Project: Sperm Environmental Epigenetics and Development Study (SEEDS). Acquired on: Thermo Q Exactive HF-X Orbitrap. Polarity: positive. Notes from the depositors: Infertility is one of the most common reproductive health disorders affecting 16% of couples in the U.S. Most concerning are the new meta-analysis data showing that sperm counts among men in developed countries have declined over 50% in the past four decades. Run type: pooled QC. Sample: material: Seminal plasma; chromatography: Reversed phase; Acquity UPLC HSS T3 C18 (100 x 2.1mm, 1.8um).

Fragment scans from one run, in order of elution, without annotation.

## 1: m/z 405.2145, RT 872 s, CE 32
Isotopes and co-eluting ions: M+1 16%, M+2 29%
strong (>30%): 373.188 391.198
medium (5-30%): 158.994 170.995 173.012 174.992 189.006 201.043 230.045 262.035 371.175 389.186 405.215
weak (<5%): 185.011

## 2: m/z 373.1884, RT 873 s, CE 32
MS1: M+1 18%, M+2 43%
strong (>30%): 254.248
medium (5-30%): 120.102 283.261 355.221 359.246 373.185
weak (<5%): 158.996 189.005 327.183

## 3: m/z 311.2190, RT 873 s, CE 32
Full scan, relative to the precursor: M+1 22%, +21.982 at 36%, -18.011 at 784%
strong (>30%): 311.219
weak (<5%): 55.936 80.948 82.945 84.960 107.052 192.856 207.223 208.881 225.043 265.016 283.025 296.910

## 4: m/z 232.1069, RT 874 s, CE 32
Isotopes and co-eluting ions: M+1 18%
strong (>30%): 217.084 232.107
medium (5-30%): 143.070
weak (<5%): 84.960 100.112 118.122 173.050 174.128 201.043

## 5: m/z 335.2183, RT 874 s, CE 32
strong (>30%): 335.218
medium (5-30%): 91.054 219.177 264.941 285.972 299.199 317.212
weak (<5%): 80.947 191.059 243.897 303.138

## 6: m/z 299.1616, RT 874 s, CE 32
strong (>30%): 95.086 159.082 215.144 255.864 270.818 281.190 285.030 299.159
medium (5-30%): 57.070 81.070 253.848 271.854 272.862 284.859

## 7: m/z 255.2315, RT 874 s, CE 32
strong (>30%): 84.960 208.978 213.010 222.994 241.004
medium (5-30%): 80.948 139.073 146.979 164.987 190.970 195.000 196.957 226.982 240.940

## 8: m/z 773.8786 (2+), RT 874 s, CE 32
strong (>30%): 439.915 598.892 757.866 916.844
medium (5-30%): 435.925 584.913 594.897 596.891 599.894 612.894 743.876 758.866 771.856 917.854

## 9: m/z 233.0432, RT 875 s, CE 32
strong (>30%): 173.049 201.045
medium (5-30%): 56.965 84.960 99.080 100.991 155.038 183.034 187.001 189.016 191.059 205.010 219.027 219.060

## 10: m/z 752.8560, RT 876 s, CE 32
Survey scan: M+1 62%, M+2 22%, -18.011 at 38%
strong (>30%): 80.948 138.836 174.999 291.802 439.916 483.388 598.914 664.052

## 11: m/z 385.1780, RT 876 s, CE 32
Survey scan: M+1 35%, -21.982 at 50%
strong (>30%): 385.175
medium (5-30%): 80.948 82.945 175.045 347.875 371.197
weak (<5%): 55.957

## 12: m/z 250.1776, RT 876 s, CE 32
strong (>30%): 250.179
medium (5-30%): 64.092 80.948 84.960 98.985 143.002 145.966 161.011 173.012 203.894 219.012 221.906 232.076 235.960

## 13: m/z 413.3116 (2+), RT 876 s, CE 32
strong (>30%): 91.054 301.139 404.307
medium (5-30%): 65.896 80.948 96.290 171.004 179.397 180.960 184.071 189.014 257.991 404.812 539.211

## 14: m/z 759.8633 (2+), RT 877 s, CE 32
strong (>30%): 439.915 598.890 599.891
medium (5-30%): 397.902 405.871 435.922 440.916 453.930 584.904 596.899 597.899 612.890 757.868 920.845

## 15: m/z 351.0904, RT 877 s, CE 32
strong (>30%): 202.874 218.869 220.884 304.941 322.956 351.091
medium (5-30%): 80.948 201.866 219.872 230.869 234.899 258.866 274.979 319.223

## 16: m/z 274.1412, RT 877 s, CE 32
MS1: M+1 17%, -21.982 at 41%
strong (>30%): 84.960 182.940 183.913 202.870 203.875 219.870 220.880 221.885 227.974 245.986
medium (5-30%): 67.935 145.967 201.922 211.944

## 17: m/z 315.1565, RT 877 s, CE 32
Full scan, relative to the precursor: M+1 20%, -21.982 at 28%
strong (>30%): 80.948 84.959 171.006 187.112 203.047 259.113 283.051 301.060
medium (5-30%): 91.054 144.148 200.894

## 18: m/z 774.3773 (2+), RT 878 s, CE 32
strong (>30%): 439.915 598.891 599.891 757.864
medium (5-30%): 440.917 453.928 584.909 596.898 600.898 612.891 755.869 758.867 916.830 917.846

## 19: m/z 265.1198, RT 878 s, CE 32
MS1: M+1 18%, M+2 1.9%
strong (>30%): 265.119
medium (5-30%): 72.937 84.960 128.965 146.975 202.983 206.865 208.884 220.995 227.952 232.996 234.958 236.956 251.005

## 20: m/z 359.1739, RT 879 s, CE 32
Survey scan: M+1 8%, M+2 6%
strong (>30%): 257.143 275.153
medium (5-30%): 112.991 239.132 271.159 313.168 327.089
weak (<5%): 56.965 84.960 131.002

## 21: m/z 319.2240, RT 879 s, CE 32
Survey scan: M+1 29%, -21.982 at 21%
strong (>30%): 202.873 218.868 220.884 319.227
medium (5-30%): 67.935 84.938 201.866 203.879 216.888 219.874 221.887 234.900 287.153 304.941

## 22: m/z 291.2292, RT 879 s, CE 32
strong (>30%): 218.867 291.228
medium (5-30%): 72.938 84.937 84.960 176.082 202.874 208.885 219.874 220.884 249.188 259.119 262.829 273.185

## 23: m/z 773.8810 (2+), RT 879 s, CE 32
strong (>30%): 439.916 584.911 598.893 757.865 916.846
medium (5-30%): 405.872 435.922 596.903 599.893 612.893 743.875 758.863 771.861 917.838

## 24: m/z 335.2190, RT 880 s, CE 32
strong (>30%): 335.219
weak (<5%): 80.947 84.959 91.054 303.132 303.220 317.201

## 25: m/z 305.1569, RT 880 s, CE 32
strong (>30%): 202.873 218.869 220.884 305.159
medium (5-30%): 51.940 67.935 84.938 201.865 203.879 216.889 219.873 234.899 276.855 290.963

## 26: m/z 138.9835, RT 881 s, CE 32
strong (>30%): 62.889 62.898 62.907 65.975 96.027 105.006 105.942 129.141 132.825 134.076 137.123

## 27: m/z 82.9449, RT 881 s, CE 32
strong (>30%): 55.055 56.050

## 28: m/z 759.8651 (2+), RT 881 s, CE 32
strong (>30%): 439.915 598.890 599.893
medium (5-30%): 397.902 405.873 435.920 440.919 453.922 584.910 596.894 597.905 600.898 757.869 920.839

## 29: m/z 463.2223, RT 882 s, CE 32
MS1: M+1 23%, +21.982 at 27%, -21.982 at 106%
strong (>30%): 463.221
medium (5-30%): 176.993
weak (<5%): 80.948 165.150 430.147

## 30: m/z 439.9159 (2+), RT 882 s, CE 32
strong (>30%): 176.992 184.073 190.872 208.882 297.817 377.874 397.902 414.289 439.915
medium (5-30%): 313.810
